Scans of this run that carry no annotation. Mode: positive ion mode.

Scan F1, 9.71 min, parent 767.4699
767.469 (999), 765.514 (280), 764.501 (191), 313.270 (107), 397.293 (107), 517.266 (101), 175.132 (91), 207.130 (85), 173.117 (81), 763.487 (78)

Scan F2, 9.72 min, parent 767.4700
767.473 (999), 765.507 (212), 313.271 (180), 491.264 (175), 397.295 (171), 764.555 (159), 586.447 (132), 305.212 (131), 763.490 (124), 175.129 (115)

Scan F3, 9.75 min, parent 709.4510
709.452 (999), 493.313 (521), 519.329 (442), 494.316 (195), 218.138 (130), 216.141 (112), 520.330 (111), 217.144 (79), 707.501 (51), 211.101 (40)

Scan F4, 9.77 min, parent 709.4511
709.452 (999), 493.314 (605), 519.330 (583), 494.316 (214), 520.335 (161), 218.140 (108), 217.145 (94), 216.142 (76), 521.339 (49), 495.318 (45)

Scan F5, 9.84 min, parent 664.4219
664.423 (999), 449.289 (392), 475.305 (294), 216.142 (133), 450.290 (107), 218.138 (96), 217.144 (94), 476.306 (69), 477.313 (19), 517.459 (18)

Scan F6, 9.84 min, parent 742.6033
742.603 (999), 493.282 (569), 491.267 (481), 216.140 (391), 309.242 (260), 233.189 (227), 173.115 (217), 133.085 (186), 397.297 (183), 725.573 (183)

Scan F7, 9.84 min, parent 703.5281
703.532 (999), 216.141 (866), 219.171 (175), 217.145 (157), 249.151 (101), 218.137 (85), 701.532 (77), 701.426 (67), 175.133 (59), 688.435 (59)

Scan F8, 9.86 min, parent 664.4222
664.421 (999), 449.288 (414), 475.302 (347), 216.142 (136), 450.290 (130), 217.144 (121), 218.138 (105), 476.305 (95), 477.309 (30), 661.459 (23)

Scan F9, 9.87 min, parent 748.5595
216.141 (999), 748.561 (762), 744.474 (172), 745.475 (148), 217.145 (117), 218.138 (71), 746.485 (50), 563.360 (40), 115.075 (37), 165.092 (37)

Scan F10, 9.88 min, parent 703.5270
216.142 (999), 703.532 (797), 217.145 (156), 307.234 (70), 701.491 (63), 569.867 (56), 688.426 (53), 160.078 (51), 161.116 (51), 135.118 (49)

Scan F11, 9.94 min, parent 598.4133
216.141 (999), 511.364 (127), 217.144 (106), 305.301 (71), 511.380 (70), 177.117 (66), 579.481 (64), 161.085 (57), 160.078 (54), 277.269 (54)

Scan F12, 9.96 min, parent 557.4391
557.438 (999), 555.421 (65), 467.383 (42), 327.263 (41), 309.244 (40), 307.229 (39), 105.071 (37), 284.295 (32), 541.434 (32), 149.132 (31)

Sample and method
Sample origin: Cyanobacteria
Instrument: maXis
Project: Cyanobacteria Plate 32 33 34
Repository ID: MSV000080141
